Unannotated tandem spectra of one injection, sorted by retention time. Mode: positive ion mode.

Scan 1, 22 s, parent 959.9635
- 959.959 100
- 958.003 19
- 957.903 13
- 922.026 7
- 861.955 8
- 825.964 15
- 806.951 9
- 789.978 10
- 716.731 9
- 713.975 10
- 711.953 11
- 669.868 10
- 653.024 5
- 640.900 9
- 599.940 7
- 567.999 6
- 441.094 8
- 379.192 6
- 373.015 7
- 357.920 6
- 355.914 11
- 335.894 7
- 175.036 10
- 129.052 13

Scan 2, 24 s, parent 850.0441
- 850.052 24
- 809.999 8
- 808.994 30
- 808.000 100
- 773.139 6
- 766.970 7
- 750.910 9
- 679.401 6
- 677.021 4
- 675.974 9
- 655.970 11
- 613.556 4
- 603.240 6
- 575.974 4
- 563.972 10
- 543.967 9
- 524.970 5
- 523.976 4
- 471.979 4
- 451.957 7
- 451.929 4
- 411.926 6
- 360.924 5
- 322.984 5
- 319.931 5
- 254.972 4
- 244.924 7
- 228.897 5
- 208.964 4
- 118.971 7

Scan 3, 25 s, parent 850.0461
- 850.039 20
- 813.830 5
- 809.022 13
- 807.997 100
- 807.921 5
- 791.984 6
- 714.704 5
- 694.290 5
- 675.979 11
- 657.687 4
- 629.215 4
- 563.971 10
- 471.571 6
- 309.022 4
- 299.926 4
- 250.110 5
- 238.059 6
- 215.985 5
- 182.965 4

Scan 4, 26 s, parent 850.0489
- 850.057 43
- 809.995 6
- 809.012 19
- 808.101 6
- 808.001 100
- 807.888 7
- 807.750 7
- 804.004 7
- 786.778 5
- 758.717 7
- 675.967 16
- 656.984 6
- 655.963 8
- 655.925 4
- 636.005 8
- 588.042 11
- 570.920 5
- 569.810 5
- 563.961 9
- 555.009 5
- 530.836 9
- 523.970 7
- 523.936 5
- 479.382 8
- 470.767 6
- 455.263 5
- 451.944 4
- 431.950 9
- 427.022 4
- 409.944 6
- 380.816 5
- 379.011 6
- 346.970 7
- 318.945 7
- 299.930 5
- 292.926 14

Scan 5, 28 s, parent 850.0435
- 850.040 44
- 809.006 11
- 808.958 5
- 808.001 100
- 807.933 5
- 755.090 5
- 746.432 6
- 679.041 7
- 676.992 5
- 675.984 19
- 675.924 16
- 661.885 6
- 655.971 7
- 649.728 5
- 642.144 6
- 568.727 11
- 563.976 10
- 552.108 7
- 543.960 11
- 508.948 8
- 505.953 5
- 456.918 6
- 451.947 5
- 429.950 10
- 397.009 10
- 372.113 7
- 361.943 6
- 320.911 5
- 319.937 6
- 304.921 8
- 297.932 6
- 251.046 7
- 245.939 4
- 227.929 14
- 184.966 5
- 170.991 5

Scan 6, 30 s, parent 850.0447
- 850.040 43
- 809.005 22
- 808.943 5
- 808.147 7
- 808.001 100
- 761.653 7
- 755.571 5
- 748.253 5
- 675.965 13
- 669.920 4
- 652.207 5
- 635.959 7
- 628.802 4
- 584.848 4
- 583.978 5
- 563.966 5
- 543.968 4
- 523.961 6
- 486.754 5
- 451.956 5
- 360.924 4
- 357.908 4
- 341.894 6
- 315.931 6
- 253.982 5
- 236.962 4
- 175.986 6
- 155.980 5

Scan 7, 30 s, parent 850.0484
- 850.047 26
- 813.321 6
- 809.995 7
- 809.024 25
- 807.999 100
- 695.979 6
- 693.997 7
- 678.947 7
- 675.978 22
- 655.966 7
- 629.860 4
- 583.965 9
- 544.969 7
- 471.950 5
- 451.934 5
- 370.974 4
- 328.968 4
- 297.928 5
- 256.970 5
- 228.932 5
- 175.984 4
- 161.029 6
- 145.997 7

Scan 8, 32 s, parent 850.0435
- 850.047 52
- 810.009 4
- 809.017 31
- 808.001 100
- 744.643 4
- 731.097 4
- 701.197 11
- 675.969 23
- 655.950 8
- 638.264 5
- 593.506 10
- 581.994 6
- 543.966 5
- 527.987 6
- 523.935 5
- 451.960 21
- 431.947 5
- 409.982 8
- 357.950 6
- 347.988 5
- 299.930 9
- 254.979 8
- 245.939 9
- 236.959 6
- 232.925 10
- 220.964 6
- 213.979 6
- 175.028 7
- 147.003 5

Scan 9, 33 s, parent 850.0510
- 850.042 16
- 809.998 8
- 809.038 7
- 808.999 7
- 808.001 100
- 790.907 5
- 751.215 7
- 675.988 15
- 664.093 4
- 641.544 5
- 563.967 5
- 543.970 4
- 503.801 6
- 451.939 4
- 439.721 7
- 387.954 8
- 330.950 5
- 319.945 7
- 309.972 4
- 306.856 4
- 297.924 4
- 262.944 5
- 235.971 5
- 232.921 5
- 227.943 6

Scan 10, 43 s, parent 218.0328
- 218.033 12
- 213.030 14
- 200.094 16
- 195.017 100
- 194.987 14
- 194.029 12
- 177.008 66
- 176.982 17
- 174.989 9
- 159.019 17
- 158.996 11
- 158.052 6
- 155.975 11
- 151.968 29
- 141.069 18
- 134.995 16
- 129.987 16
- 116.980 13
- 114.946 11
- 98.974 24
- 80.948 7

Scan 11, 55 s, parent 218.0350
- 201.156 12
- 201.083 13
- 195.111 17
- 195.015 100
- 191.990 18
- 186.988 13
- 178.006 11
- 177.010 49
- 176.981 15
- 176.923 15
- 173.980 12
- 160.002 17
- 158.996 25
- 158.973 17
- 158.914 8
- 158.011 10
- 149.986 15
- 142.122 17
- 139.997 20
- 134.994 39
- 120.982 24
- 98.976 21
- 86.095 18
- 84.962 15

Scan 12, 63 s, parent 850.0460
- 850.048 45
- 845.985 6
- 809.009 32
- 808.001 100
- 800.200 9
- 794.964 5
- 755.364 5
- 754.737 7
- 698.704 12
- 675.982 16
- 671.740 5
- 665.135 7
- 658.757 6
- 656.992 6
- 583.969 12
- 581.916 5
- 572.697 6
- 563.952 7
- 543.958 10
- 528.239 6
- 523.956 11
- 516.898 7
- 451.954 11
- 431.949 7
- 328.970 8
- 327.985 13
- 319.935 6
- 254.972 6
- 234.964 7
- 232.929 13
- 212.920 9
- 210.033 9
- 171.982 12
- 165.943 12
- 164.960 11
- 144.004 7

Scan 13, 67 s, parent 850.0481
- 850.046 51
- 808.994 23
- 808.000 100
- 807.907 6
- 807.803 8
- 789.293 6
- 753.898 5
- 693.998 10
- 676.010 9
- 675.950 6
- 650.826 6
- 636.590 6
- 605.285 7
- 592.050 5
- 592.005 9
- 563.963 5
- 543.969 7
- 523.851 9
- 500.918 7
- 460.991 4
- 411.943 10
- 338.927 6
- 325.111 7
- 318.920 6
- 263.939 4
- 248.922 12
- 245.935 6

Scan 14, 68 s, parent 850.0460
- 850.046 17
- 810.014 6
- 809.013 13
- 808.004 100
- 798.672 6
- 789.978 6
- 740.027 6
- 734.864 5
- 633.677 5
- 597.799 6
- 563.970 6
- 543.969 7
- 532.010 4
- 523.944 5
- 520.896 5
- 403.846 5
- 292.920 4
- 254.959 5
- 248.910 4
- 247.939 6
- 243.945 4

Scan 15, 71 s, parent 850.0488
- 850.056 26
- 812.947 4
- 811.007 5
- 808.994 9
- 807.999 100
- 807.933 17
- 716.377 5
- 695.916 4
- 694.984 5
- 676.992 4
- 675.946 6
- 601.931 8
- 567.193 4
- 543.943 5
- 521.141 7
- 473.043 4
- 471.953 5
- 469.934 7
- 466.136 5
- 461.994 6
- 452.970 6
- 452.938 4
- 451.937 6
- 437.852 4
- 339.935 5
- 245.938 4
- 232.918 5
- 212.925 7

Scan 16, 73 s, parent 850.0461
- 832.729 4
- 810.215 4
- 809.992 7
- 808.996 14
- 808.000 100
- 790.025 6
- 754.693 4
- 730.707 6
- 693.980 5
- 677.856 4
- 675.983 13
- 656.985 5
- 655.942 5
- 635.948 4
- 632.674 5
- 588.311 4
- 585.713 5
- 583.971 8
- 576.136 4
- 572.405 6
- 563.969 14
- 563.116 8
- 553.716 6
- 486.817 5
- 471.958 5
- 451.954 6
- 449.950 6
- 411.945 9
- 308.969 6
- 299.928 4
- 297.925 6
- 267.993 8
- 247.919 5
- 234.968 6
- 208.965 8

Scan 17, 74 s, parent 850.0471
- 850.055 40
- 846.983 5
- 845.945 5
- 809.996 7
- 809.263 5
- 808.992 22
- 808.597 5
- 807.997 100
- 807.873 6
- 807.028 4
- 773.315 5
- 760.435 5
- 754.469 4
- 693.970 6
- 675.991 6
- 655.993 4
- 648.100 7
- 643.993 4
- 550.823 5
- 543.501 5
- 481.951 7
- 471.954 5
- 451.833 9
- 440.994 6
- 403.915 5
- 399.991 6
- 349.980 5
- 322.922 4
- 320.934 5
- 247.934 6
- 245.935 5
- 232.924 5
- 227.931 6
- 209.963 8
- 183.953 5
- 129.053 6

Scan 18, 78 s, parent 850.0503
- 850.058 41
- 809.005 17
- 808.891 6
- 808.585 5
- 808.001 100
- 748.668 5
- 730.009 8
- 728.088 5
- 706.699 6
- 675.974 26
- 656.991 5
- 655.967 5
- 645.039 5
- 618.282 5
- 578.102 5
- 543.962 4
- 530.733 8
- 523.948 6
- 502.014 5
- 491.956 4
- 461.941 6
- 441.997 11
- 436.840 5
- 431.938 5
- 411.952 5
- 359.955 6
- 340.938 6
- 297.927 6
- 245.942 5
- 227.924 7
- 194.001 6
- 112.051 8

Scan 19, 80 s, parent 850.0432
- 850.039 33
- 809.991 5
- 809.009 16
- 808.002 100
- 774.996 5
- 724.607 7
- 720.639 5
- 676.975 8
- 675.981 14
- 666.175 6
- 635.961 5
- 619.635 4
- 592.020 5
- 543.971 8
- 527.583 8
- 523.960 5
- 485.701 6
- 440.889 5
- 411.943 10
- 370.966 4
- 367.807 5
- 355.822 7
- 277.925 6
- 250.914 5
- 245.940 5
- 230.929 4
- 169.039 7

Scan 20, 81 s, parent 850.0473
- 850.036 11
- 810.257 5
- 810.022 5
- 809.015 7
- 808.002 100
- 807.947 10
- 799.648 5
- 779.599 5
- 759.577 5
- 696.732 5
- 695.987 4
- 694.979 5
- 659.950 6
- 655.975 5
- 563.959 11
- 548.384 5
- 544.876 4
- 471.954 5
- 460.993 6
- 334.831 5
- 319.932 10
- 300.983 4
- 263.940 5
- 206.997 5

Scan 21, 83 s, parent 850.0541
- 833.630 7
- 811.032 5
- 809.939 12
- 809.008 21
- 808.940 11
- 807.999 100
- 807.869 7
- 807.087 7
- 693.991 17
- 679.900 10
- 675.977 23
- 663.778 5
- 655.982 9
- 635.959 6
- 618.476 12
- 604.871 7
- 585.824 6
- 563.968 12
- 552.000 8
- 543.953 10
- 530.771 8
- 527.111 5
- 431.940 6
- 359.938 7
- 331.222 7
- 319.941 11
- 313.942 5
- 212.918 5
- 189.966 6
- 175.988 6
- 152.068 9
- 129.053 8
- 83.021 10

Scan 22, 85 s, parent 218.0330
- 218.033 27
- 212.954 15
- 211.011 22
- 198.935 24
- 195.016 100
- 190.984 19
- 177.066 17
- 177.004 65
- 176.972 16
- 176.022 24
- 175.990 26
- 159.050 20
- 158.997 60
- 156.978 41
- 153.000 21
- 140.001 15
- 121.009 20
- 102.968 28
- 98.974 76

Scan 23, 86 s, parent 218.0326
- 213.028 18
- 212.993 8
- 201.116 7
- 201.058 14
- 200.088 8
- 198.940 6
- 195.017 100
- 194.034 4
- 189.165 8
- 177.004 32
- 176.881 11
- 175.983 8
- 175.027 8
- 174.982 10
- 158.992 10
- 158.005 15
- 153.004 4
- 141.989 7
- 140.004 7
- 134.999 19
- 131.975 11
- 131.000 8
- 117.988 6
- 116.981 17
- 110.951 7
- 98.975 23
- 89.061 10

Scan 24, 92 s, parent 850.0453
- 850.040 30
- 820.562 7
- 810.008 6
- 809.000 9
- 807.998 100
- 807.935 16
- 807.012 9
- 675.976 12
- 663.507 6
- 655.983 5
- 590.891 4
- 564.979 4
- 563.962 6
- 563.929 4
- 548.777 5
- 506.965 5
- 504.516 7
- 480.021 6
- 453.947 8
- 358.840 4
- 339.940 9
- 244.939 6
- 243.944 6
- 175.983 6
- 175.040 5

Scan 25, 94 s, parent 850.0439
- 850.039 37
- 847.589 8
- 837.676 12
- 810.006 7
- 808.999 20
- 807.996 100
- 807.937 9
- 793.656 7
- 697.160 10
- 676.989 7
- 675.990 26
- 667.127 10
- 655.975 8
- 637.930 7
- 635.974 6
- 584.709 9
- 581.973 7
- 564.929 7
- 560.750 8
- 558.138 8
- 552.022 8
- 543.991 12
- 485.836 8
- 480.014 7
- 436.908 7
- 359.948 13
- 348.970 10
- 339.941 6
- 336.774 9
- 319.941 9
- 315.162 6
- 299.921 8
- 248.914 8
- 245.939 12
- 175.987 10
- 164.959 7

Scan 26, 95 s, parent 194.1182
- 194.119 100
- 192.032 12
- 177.000 15
- 175.075 8
- 173.984 10
- 171.995 20
- 170.984 16
- 170.961 8
- 156.956 8
- 135.042 35
- 133.960 9
- 130.954 7
- 124.967 9
- 117.092 11
- 116.984 6
- 98.975 13
- 88.955 11

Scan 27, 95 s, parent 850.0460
- 850.053 18
- 809.003 10
- 808.608 5
- 807.992 100
- 807.896 6
- 735.003 5
- 695.006 4
- 675.984 13
- 659.230 5
- 655.979 8
- 585.727 7
- 563.961 5
- 541.380 9
- 523.953 8
- 413.050 6
- 365.094 4
- 351.833 6
- 329.973 5
- 299.913 5
- 257.929 7
- 254.962 4
- 245.935 11
- 236.954 4
- 232.926 5
- 208.912 4
- 129.990 5

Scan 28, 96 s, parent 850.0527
- 850.048 55
- 845.733 5
- 809.216 5
- 809.077 7
- 809.005 24
- 808.003 100
- 807.858 8
- 767.848 9
- 749.634 9
- 714.796 6
- 698.757 5
- 693.989 9
- 690.336 7
- 676.989 5
- 676.931 7
- 675.961 5
- 656.948 6
- 620.961 6
- 605.009 5
- 544.870 7
- 543.966 5
- 523.960 5
- 505.060 7
- 479.958 5
- 469.222 5
- 404.240 8
- 320.917 9
- 319.898 5
- 270.994 5
- 269.009 5
- 256.979 9
- 254.965 6
- 250.906 7
- 248.901 10
- 243.934 5
- 155.025 6

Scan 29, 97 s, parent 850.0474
- 850.040 27
- 809.015 7
- 808.000 100
- 776.158 6
- 725.170 5
- 677.993 4
- 675.986 14
- 631.562 6
- 596.030 8
- 569.979 5
- 563.961 4
- 471.975 7
- 459.137 7
- 451.947 5
- 442.544 5
- 442.000 6
- 423.933 5
- 391.915 5
- 387.046 10
- 344.938 6
- 334.908 5
- 330.082 4
- 300.139 5
- 250.915 4
- 245.935 6
- 173.997 5
- 153.984 5

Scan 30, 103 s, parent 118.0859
- 118.084 100
- 115.056 10
- 112.635 5
- 104.535 18
- 98.972 19

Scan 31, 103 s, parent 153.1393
- 153.139 100
- 146.995 10
- 134.939 11
- 128.000 13
- 125.103 12

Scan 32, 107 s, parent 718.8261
- 718.831 100
- 681.315 21
- 679.635 25
- 677.023 21
- 671.145 18
- 655.312 21
- 646.309 21
- 645.879 20
- 617.265 26
- 617.219 33
- 584.767 17
- 581.757 23
- 536.963 18
- 533.736 19
- 524.263 17
- 511.262 25
- 496.216 25
- 471.216 18
- 449.698 23
- 441.175 17
- 414.198 24
- 411.836 23
- 399.695 24
- 369.197 21
- 341.137 21
- 312.131 19
- 300.834 19
- 298.147 21
- 286.140 16
- 274.093 18
- 241.046 23
- 226.071 17
- 204.084 17
- 189.085 16
- 166.913 24
- 129.057 20

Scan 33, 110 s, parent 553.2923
- 553.291 100
- 538.000 8
- 537.016 12
- 532.026 8
- 527.502 15
- 526.994 23
- 491.547 8
- 475.240 8
- 433.865 8
- 428.207 12
- 400.220 8
- 395.398 17
- 382.713 9
- 375.047 7
- 374.107 8
- 339.187 9
- 331.225 8
- 327.727 14
- 326.927 8
- 322.854 9
- 319.113 9
- 295.138 8
- 275.055 12
- 244.118 11
- 240.968 8
- 227.927 8
- 194.093 7
- 186.125 8
- 171.079 8
- 157.099 23
- 137.059 8
- 131.054 8
- 101.073 9
- 99.017 10
- 84.044 8
- 82.068 9

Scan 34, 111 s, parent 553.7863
- 553.784 100
- 551.258 6
- 545.242 6
- 544.784 6
- 540.513 10
- 538.174 7
- 534.451 8
- 532.510 9
- 528.038 6
- 527.959 6
- 527.489 9
- 519.505 9
- 487.164 8
- 481.090 6
- 480.250 6
- 476.266 9
- 472.576 8
- 433.879 7
- 432.962 5
- 371.110 6
- 343.196 7
- 340.188 7
- 334.180 5
- 322.997 6
- 318.120 7
- 256.096 6
- 228.084 6
- 227.124 7
- 225.061 6
- 209.023 5
- 192.107 5
- 174.930 6
- 171.055 6
- 127.084 7
- 115.088 5
- 101.067 8

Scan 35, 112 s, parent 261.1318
- 261.132 100
- 238.024 6
- 236.035 4
- 233.992 5
- 226.919 4
- 221.042 7
- 220.011 7
- 219.818 4
- 210.135 6
- 201.982 7
- 201.000 4
- 196.021 12
- 195.018 18
- 194.035 6
- 189.922 4
- 177.004 12
- 174.987 7
- 174.064 9
- 170.984 5
- 170.062 7
- 161.024 5
- 155.052 6
- 143.117 5
- 135.000 7
- 131.067 6
- 116.985 6
- 105.036 5
- 98.974 8

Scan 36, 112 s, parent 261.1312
- 261.130 100
- 257.910 4
- 245.134 7
- 241.045 5
- 237.026 21
- 218.034 11
- 215.035 4
- 202.188 6
- 199.167 6
- 195.016 28
- 179.026 6
- 178.011 4
- 177.008 16
- 176.108 4
- 171.993 7
- 166.909 3
- 158.995 4
- 137.961 4
- 111.080 5
- 98.977 10
- 86.094 7

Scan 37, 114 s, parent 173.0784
- 173.076 100
- 168.988 8
- 167.956 9
- 154.087 8
- 150.012 8
- 149.003 8
- 139.033 8
- 137.060 5
- 132.965 12
- 131.933 6
- 129.991 10
- 115.074 7
- 115.040 5
- 114.951 6
- 90.902 6

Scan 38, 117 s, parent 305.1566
- 305.160 100
- 301.013 11
- 283.045 9
- 251.090 5
- 232.123 8
- 219.152 8
- 199.021 5
- 183.121 6

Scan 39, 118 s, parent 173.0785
- 173.079 100
- 171.005 12
- 167.019 10
- 154.928 6
- 150.968 12
- 149.937 11
- 148.975 8
- 142.955 11
- 132.952 8
- 131.932 22
- 129.069 11
- 117.066 9
- 115.997 11
- 115.075 13
- 101.063 15
- 87.046 9

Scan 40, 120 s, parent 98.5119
- 96.009 100
- 95.992 21
- 87.005 80
- 77.998 24

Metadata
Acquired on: maXis
Run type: blank
Title: CalTech murine model autism study
